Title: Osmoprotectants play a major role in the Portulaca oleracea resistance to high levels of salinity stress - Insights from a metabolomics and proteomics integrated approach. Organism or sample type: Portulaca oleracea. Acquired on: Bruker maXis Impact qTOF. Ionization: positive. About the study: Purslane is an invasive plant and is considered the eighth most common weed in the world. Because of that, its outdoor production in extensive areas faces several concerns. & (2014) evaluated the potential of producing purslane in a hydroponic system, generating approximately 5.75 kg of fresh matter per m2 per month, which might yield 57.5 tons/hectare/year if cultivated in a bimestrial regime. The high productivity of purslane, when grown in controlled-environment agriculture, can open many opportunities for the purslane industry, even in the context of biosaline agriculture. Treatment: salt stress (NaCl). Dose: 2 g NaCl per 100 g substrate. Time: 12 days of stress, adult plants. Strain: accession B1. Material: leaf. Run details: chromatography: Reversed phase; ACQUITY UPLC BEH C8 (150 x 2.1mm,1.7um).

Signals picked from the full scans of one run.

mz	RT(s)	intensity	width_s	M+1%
141.1	61	4.5e3	3	-
217.1	61	3.8e3	5	-
113.0	61	3.4e3	2	-
85.0	61	3.2e3	4	-
163.1	61	9.3e3	4	-
127.0	61	8.4e3	4	-
145.0	61	6.8e3	5	-
212.1	61	5.1e3	6	-
193.0	62	5.6e3	4	-
180.1	62	4.2e3	3	-
247.1	62	4.2e3	3	-
198.1	63	4.1e3	4	-
203.1	63	2.8e3	4	-
224.1	64	8.0e3	8	-
242.1	68	4.7e3	6	-
116.1	68	4.8e3	3	-
138.1	69	2.7e4	3	9
247.0	71	6.2e3	5	-
189.0	71	1.4e4	8	11
365.1	72	3.8e3	13	-
163.1	72	1.1e4	3	-
325.1	72	6.3e3	3	-
207.0	72	3.4e3	7	-
145.0	73	5.3e3	3	-
153.1	73	4.4e3	3	-
127.0	73	3.6e3	3	-
360.1	73	1.4e4	3	15
113.1	73	3.5e3	2	-
224.1	74	1.3e4	5	18
278.0	85	3.6e3	1	-
278.0	87	5.1e3	4	-
89.0	87	3.5e3	5	-
323.0	88	3.4e3	6	-
157.0	88	3.8e3	6	-
322.0	88	3.4e3	6	-
340.1	89	3.5e3	8	-
343.1	103	2.9e3	4	-
662.2	104	3.7e3	3	-
407.0	152	3.6e3	11	-
215.0	154	1.6e4	9	-
231.0	154	2.7e3	11	-
147.0	154	1.2e4	7	-
157.0	154	9.1e3	6	-
394.0	154	6.3e3	8	-
439.0	154	4.6e3	8	-
129.0	154	1.6e4	7	-
193.0	155	1.3e4	6	-
438.0	155	6.9e3	9	-
111.0	155	3.8e3	5	-
175.0	155	2.8e4	7	8
139.0	155	1.1e4	6	-
210.1	155	1.4e4	7	-
402.1	155	4.9e3	6	-
187.0	165	2.9e3	9	-
222.1	166	5.6e3	8	-
227.0	167	3.9e3	8	-
121.1	281	5.7e3	304	-
224.1	286	3.2e4	7	-
225.1	287	4.6e3	7	-
102.1	292	3.0e3	3	-
664.2	321	3.0e3	4	-
194.1	323	1.0e4	22	-
796.3	346	3.3e3	4	39
120.1	356	5.9e3	4	-
796.3	358	3.0e3	3	-
163.0	358	2.9e3	4	-
164.1	365	6.4e3	4	-
195.1	382	2.8e3	7	-
121.1	383	5.0e3	66	-
652.2	384	4.3e3	3	-
496.2	384	3.1e3	4	-
171.1	386	3.1e3	2	-
622.2	387	7.5e3	3	31
163.0	389	2.7e3	5	-
182.1	390	3.2e3	2	-
355.1	390	3.0e3	2	-
355.1	392	3.6e3	6	-
1002.3	393	4.0e3	4	61
281.1	393	5.6e3	4	-
180.1	393	3.6e3	5	-
334.1	393	8.2e4	3	16
137.1	393	1.7e4	3	11
155.1	393	1.5e4	4	11
339.1	393	1.0e4	5	21
317.1	393	6.9e3	4	19
650.3	393	6.5e3	3	35
263.1	393	6.4e3	3	-
686.1	393	3.5e3	4	55
145.0	393	2.7e3	5	-
370.0	394	2.6e3	7	-
655.2	395	3.4e3	5	-
252.2	395	2.8e3	11	-
163.0	400	8.0e3	5	-
239.1	409	4.1e3	3	-
147.0	414	3.1e3	4	-
205.1	416	1.2e4	4	19
188.1	417	4.1e4	4	14
146.1	417	3.5e3	4	-
147.0	422	2.9e3	5	-
283.2	430	5.4e3	3	-
628.2	431	2.6e3	5	-
147.0	436	9.6e3	8	-
208.1	444	2.9e3	4	-
255.1	445	4.5e3	3	-
434.2	446	2.7e3	4	-
327.2	448	3.2e3	4	-
177.1	448	3.6e3	6	-
209.1	449	2.8e3	3	-
147.0	451	4.1e3	5	-
106.1	453	1.8e4	3	12
160.0	453	1.5e4	4	-
174.1	453	1.4e4	4	12
192.0	453	1.3e4	4	15
372.1	453	4.9e3	4	-
350.1	453	2.1e5	3	16
699.2	453	1.9e4	3	40
191.1	453	7.7e3	3	-
333.1	453	7.5e3	4	25
388.1	453	3.4e3	5	-
305.1	454	2.6e3	3	-
738.3	454	6.1e3	3	39
209.1	455	8.6e3	4	20
121.1	458	5.6e3	332	-
147.0	460	5.1e3	5	-
195.1	463	1.1e4	3	-
374.1	463	1.0e4	3	21
379.1	463	5.6e3	3	-
395.1	463	3.1e3	3	-
177.1	463	4.9e3	4	-
406.2	465	9.6e3	6	21
225.1	466	2.8e3	5	-
427.1	466	2.7e3	7	-
411.2	468	8.0e3	7	24
227.1	468	1.5e4	7	-
149.0	469	6.7e3	12	-
177.1	481	4.3e3	4	-
209.1	484	8.8e3	3	15
375.1	486	2.9e3	5	-
345.1	487	3.9e3	5	-
990.3	487	3.8e3	4	57
382.1	499	5.8e3	4	29
268.1	501	2.8e3	5	-
223.1	502	3.7e3	4	-
195.1	503	3.1e3	5	-
225.1	503	3.4e3	4	-
349.1	503	2.9e3	4	-
177.1	504	4.2e3	3	-
1004.3	506	1.5e4	3	-
241.1	520	2.9e3	3	-
842.2	522	5.9e3	4	53
339.1	522	3.3e3	4	-
872.3	527	4.3e3	3	52
222.1	530	3.7e3	4	-
383.2	530	6.3e3	4	31
423.2	530	3.7e3	4	-
439.1	530	2.7e3	3	-
221.1	531	1.8e4	3	-
418.2	531	9.4e3	3	35
237.1	535	3.0e3	4	-
219.1	536	3.5e3	4	-
662.2	548	2.8e3	4	-
338.2	549	6.3e3	4	23
320.2	550	8.8e3	5	21
388.2	558	5.3e3	3	33
271.2	574	3.9e3	4	-
401.2	590	3.2e3	5	-
441.2	591	3.3e3	6	-
324.2	594	3.5e3	4	-
693.3	598	2.8e3	5	-
340.2	599	5.2e3	4	-
362.2	600	2.7e3	4	-
322.2	601	6.7e3	5	28
304.2	602	5.8e3	5	23
430.2	614	3.4e3	4	-
308.2	635	3.8e3	5	-
326.2	635	2.5e4	4	20
488.3	635	5.5e3	5	34
510.3	635	2.9e3	4	-
357.1	660	3.7e3	4	-
420.2	676	5.3e3	4	-
137.1	676	4.7e3	7	-
425.2	676	4.3e3	5	-
173.2	685	3.0e3	6	-
322.2	688	3.5e3	5	-
226.2	696	1.5e4	5	16
142.0	712	2.8e3	118	-
102.1	735	3.5e3	144	-
118.1	754	9.4e3	363	-
211.2	754	3.2e3	10	-
84.1	755	9.3e3	350	-
175.1	755	2.8e3	9	-
250.2	755	3.3e3	10	-
228.2	756	6.2e3	9	24
193.2	756	3.2e3	10	-
158.2	766	4.3e3	6	-
98.5	769	4.6e3	111	-
96.0	776	5.7e3	120	-
256.3	778	3.6e3	4	-
211.0	795	9.0e3	4	-
193.0	795	1.6e4	4	-
345.1	795	2.8e3	3	-
118.1	798	1.0e4	33	-
87.0	799	9.5e3	143	-
394.1	816	2.7e3	5	-
193.0	818	1.3e4	4	-
211.0	818	9.4e3	4	-
288.3	828	3.5e3	5	-
118.1	828	1.0e4	13	-
451.2	834	3.6e3	27	-
118.1	836	9.7e3	1	-
118.1	837	9.5e3	1	-
118.1	839	1.0e4	3	-
167.1	842	3.7e3	4	-
118.1	845	1.1e4	1	-
118.1	846	8.9e3	2	-
538.0	851	4.4e3	9	-
118.1	852	1.1e4	6	-
461.1	852	4.2e3	7	29
438.1	852	2.7e3	8	-
193.0	852	3.1e3	7	-
305.1	853	1.6e5	5	16
284.3	853	1.2e4	12	-
394.1	853	1.0e4	8	28
396.1	853	4.1e3	8	40
456.1	853	3.3e3	7	-
113.1	853	2.7e3	4	-
323.1	853	3.6e4	5	21
719.2	853	4.8e3	5	33
479.1	854	4.7e3	8	35
345.1	854	4.4e3	6	-
240.1	855	4.1e3	6	-
376.1	855	2.7e3	8	-
118.1	855	1.0e4	5	-
359.2	855	3.3e3	7	-
285.3	855	3.2e3	12	-
175.1	856	4.2e3	4	-
354.3	856	5.9e3	4	-
118.1	859	1.0e4	1	-
118.1	861	9.2e3	2	-
118.1	862	1.0e4	11	-
111.0	863	4.3e3	42	-
106.0	863	8.3e3	44	-
194.1	865	3.1e3	77	-
89.0	865	6.1e3	42	-
233.9	870	3.2e3	39	-
99.5	871	1.4e4	49	-
107.0	871	4.2e3	42	-
256.9	872	3.4e3	36	-
261.9	872	6.4e3	48	-
144.0	873	3.0e3	35	-
88.0	873	1.5e4	70	-
284.9	874	3.2e3	44	-
118.1	874	9.2e3	10	-
98.0	875	1.0e4	45	-
116.0	875	3.1e3	37	-
97.0	876	2.2e4	75	-
109.5	878	6.7e3	47	-
108.5	879	1.6e4	47	-
149.0	880	3.7e3	8	-
284.3	881	2.8e3	2	-
243.9	882	5.3e3	46	-
100.5	883	6.4e3	60	-
263.9	885	2.6e3	47	-
124.1	886	2.9e3	21	-
316.3	887	2.9e3	4	-
118.1	890	8.9e3	7	-
365.1	893	2.8e3	6	-
335.3	894	3.3e3	5	-
338.3	895	2.0e4	16	29
118.1	895	8.0e3	5	-
339.3	896	5.0e3	6	-
124.1	896	3.1e3	7	-
149.0	899	1.6e4	4	-
307.2	900	4.6e3	7	-
329.2	900	4.5e3	7	-
220.0	900	3.3e3	13	-
167.0	901	4.1e3	13	-
124.1	901	3.8e3	3	-
118.1	901	8.4e3	43	-
279.2	905	8.6e3	4	27
223.1	905	2.7e3	4	-
301.1	906	8.5e4	4	17
317.1	906	7.2e3	5	28
149.0	906	8.9e4	5	9
205.1	906	2.8e4	4	18
579.3	906	4.8e3	4	33
316.1	906	3.4e3	4	-
276.1	907	2.8e3	5	-
124.1	908	5.0e3	7	-
124.1	910	4.6e3	2	-
273.2	910	3.2e3	4	-
283.3	914	2.7e3	6	-
228.2	916	7.4e3	4	-
383.3	916	5.1e3	16	30
727.5	917	2.8e3	6	-
722.5	918	4.4e3	4	42
327.2	919	3.6e3	2	-
282.3	919	3.4e3	19	-
678.5	919	7.0e3	5	44
683.4	920	3.9e3	6	-
295.2	920	6.6e3	4	25
327.2	920	4.3e3	1	-
339.3	921	1.0e4	14	21
634.5	921	1.0e4	6	47
639.4	921	6.0e3	5	42
262.2	921	3.9e3	5	-
257.2	921	3.4e3	4	-
205.1	921	3.0e3	5	-
315.2	922	1.5e4	4	20
590.4	922	1.2e4	5	39
595.4	922	6.8e3	5	36
327.3	922	6.3e3	3	22
158.2	922	3.7e3	53	-
349.3	922	3.5e3	4	-
371.3	922	4.5e3	4	-
611.4	922	3.0e3	5	-
546.4	923	1.2e4	5	55
551.4	923	7.2e3	6	33
567.3	923	2.8e3	4	-
282.3	924	3.5e3	7	-
464.3	924	3.5e3	5	-
441.2	924	3.0e3	6	-
507.3	924	9.8e3	5	34
397.3	924	4.2e3	5	29
375.3	925	1.6e4	4	22
419.3	925	1.5e4	5	26
502.4	925	8.6e3	6	32
227.1	925	4.5e3	6	-
331.2	925	2.7e3	6	-
463.3	925	1.1e4	5	-
441.3	925	3.0e3	3	-
458.3	925	5.4e3	5	-
425.2	927	1.2e4	4	-
254.2	928	9.3e3	5	19
270.3	930	4.5e3	4	-
522.6	930	4.1e3	48	-
637.9	935	3.3e3	25	-
219.1	937	5.0e3	5	-
329.2	937	1.7e4	5	23
102.1	937	9.5e3	28	-
570.5	937	2.9e3	5	-
550.6	938	3.8e3	72	-
124.1	938	9.5e3	97	-
570.5	940	3.8e3	2	-
385.3	940	3.5e3	3	-
309.2	940	2.9e3	5	-
547.4	941	4.0e3	1	-
280.3	941	3.6e3	4	-
102.1	942	1.1e4	4	-
251.0	943	4.7e3	4	-
650.4	943	2.9e3	5	57
606.4	943	4.3e3	5	-
611.3	944	2.9e3	5	-
567.3	945	3.6e3	5	52
570.5	945	6.2e3	5	-
600.5	945	3.2e3	5	-
635.5	945	2.9e3	21	-
562.3	946	3.6e3	4	46
556.4	946	4.3e3	5	36
561.4	946	2.8e3	6	-
523.3	947	4.3e3	5	42
512.4	947	6.5e3	5	40
479.2	947	3.5e3	5	-
421.3	947	2.9e3	4	-
517.4	948	3.3e3	6	-
102.1	948	9.6e3	5	-
385.3	948	2.0e4	3	-
429.3	949	1.4e4	5	-
468.4	949	6.7e3	6	34
473.3	949	6.7e3	5	26
407.3	949	5.2e3	5	27
275.3	949	4.8e3	5	-
401.3	949	2.7e3	4	-
341.3	949	4.9e4	5	21
385.3	949	2.5e4	3	24
297.2	949	1.8e4	5	19
319.3	949	1.6e4	5	24
527.4	949	2.7e3	4	-
380.3	949	2.6e3	5	-
151.1	949	2.6e3	26	-
363.3	950	1.5e4	5	24
357.2	950	5.7e3	5	26
430.3	950	4.1e3	5	-
102.1	950	9.3e3	2	-
424.4	950	4.2e3	6	-
421.3	951	3.0e3	6	-
355.3	951	1.1e4	9	-
702.5	952	2.8e3	28	-
658.5	954	4.0e3	27	43
663.5	954	2.9e3	20	-
385.3	954	5.3e3	3	-
529.9	954	3.3e3	10	-
619.4	955	3.9e3	21	43
527.4	955	3.2e3	17	-
571.5	955	2.7e3	21	-
614.5	956	6.1e3	25	-
483.4	957	2.7e3	14	-
102.1	957	9.8e3	7	-
570.5	957	7.6e3	24	-
575.4	957	4.5e3	21	-
